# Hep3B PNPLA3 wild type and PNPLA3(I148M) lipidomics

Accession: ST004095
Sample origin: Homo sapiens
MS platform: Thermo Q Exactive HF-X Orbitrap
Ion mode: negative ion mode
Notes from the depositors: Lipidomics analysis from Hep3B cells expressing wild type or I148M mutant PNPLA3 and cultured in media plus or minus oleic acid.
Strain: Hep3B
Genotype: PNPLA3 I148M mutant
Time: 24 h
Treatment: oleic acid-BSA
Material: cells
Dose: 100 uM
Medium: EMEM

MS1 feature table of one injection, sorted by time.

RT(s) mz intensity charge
426 304.9138 6.7e4 -
426 214.3972 5.4e4 -
426 821.6602 4.6e4 -
427 271.0159 2.2e5 1
427 446.9055 1.2e5 -
427 508.8759 5.9e4 -
427 481.3321 5.5e4 -
427 857.5720 5.4e4 1
427 829.5918 5.2e4 1
427 409.2050 5.1e4 1
427 588.8977 4.8e4 -
427 440.8885 4.7e4 -
427 250.9644 4.6e4 -
427 280.9830 4.1e4 -
428 309.2797 3.5e5 1
428 232.9862 2.0e5 -
428 839.6185 2.0e5 1
428 811.5821 1.8e5 1
428 293.1757 1.7e5 1
428 316.9477 1.4e5 -
428 795.6350 1.4e5 1
428 283.2642 1.3e5 1
428 378.9181 1.3e5 -
428 520.9097 1.2e5 -
428 514.8927 1.1e5 -
428 294.9498 1.1e5 -
428 473.2821 9.3e4 -
428 368.9613 9.0e4 -
428 743.5947 8.9e4 1
428 264.9342 7.8e4 -
428 207.0881 7.6e4 -
428 425.2002 6.7e4 -
428 214.4011 6.2e4 -
428 383.1893 5.9e4 -
428 582.8802 5.8e4 -
428 399.1841 5.6e4 -
428 362.9416 4.8e4 -
428 407.1685 4.8e4 -
428 355.2854 4.7e4 -
428 274.9767 4.4e4 -
429 452.9228 9.0e4 -
429 764.6067 8.6e4 -
429 789.5292 8.3e4 1
429 300.9751 6.7e4 -
429 226.9654 5.2e4 -
434 233.9302 1.3e5 -
434 207.9307 1.0e5 -
436 593.4058 1.4e5 1
439 216.8791 1.0e5 -
440 661.4390 4.9e4 1
442 691.5034 6.8e4 1
444 765.4716 1.1e5 1
444 409.3111 8.1e4 -
444 202.9284 4.2e4 -
445 803.1972 5.4e4 1
448 841.6275 9.3e4 1
448 766.5239 4.4e4 1
449 933.4897 1.6e5 1
449 299.9188 7.9e4 -
449 816.6070 6.8e4 -
449 840.6213 6.7e4 -
449 430.0686 4.8e4 -
449 288.1397 4.1e4 -
450 214.3979 6.8e4 -
450 1001.4765 6.5e4 1
455 562.3876 3.4e5 1
456 650.4403 1.2e5 1
456 804.5751 5.0e4 -
456 717.5190 2.3e5 1
464 536.3719 2.0e5 1
468 741.4709 4.2e4 1
470 717.4716 1.4e5 1
470 750.4832 9.4e4 1
474 210.9686 5.1e4 -
474 885.4909 4.8e4 1
475 843.5178 1.3e5 1
478 767.4875 9.9e4 1
483 844.4844 4.7e4 1
488 705.5192 1.5e5 1
489 743.4873 2.4e5 1
490 901.5453 7.2e4 1
492 1243.7158 4.2e4 1
493 720.4824 7.9e4 1
493 837.5296 7.1e4 1
493 829.4875 6.1e4 1
494 805.5027 2.6e5 1
494 842.5558 8.4e4 1
495 866.5551 4.5e4 1
496 228.9053 3.4e5 -
496 843.5184 3.1e5 1
497 820.5194 7.2e4 -
497 229.9054 5.5e4 -
497 802.5153 4.8e4 1
499 754.5029 4.3e4 -
501 300.0963 1.8e5 1
501 735.5305 5.1e4 1
501 861.4910 4.6e4 1
503 222.8777 1.8e5 -
503 220.8770 1.4e5 -
503 232.9307 9.1e4 -
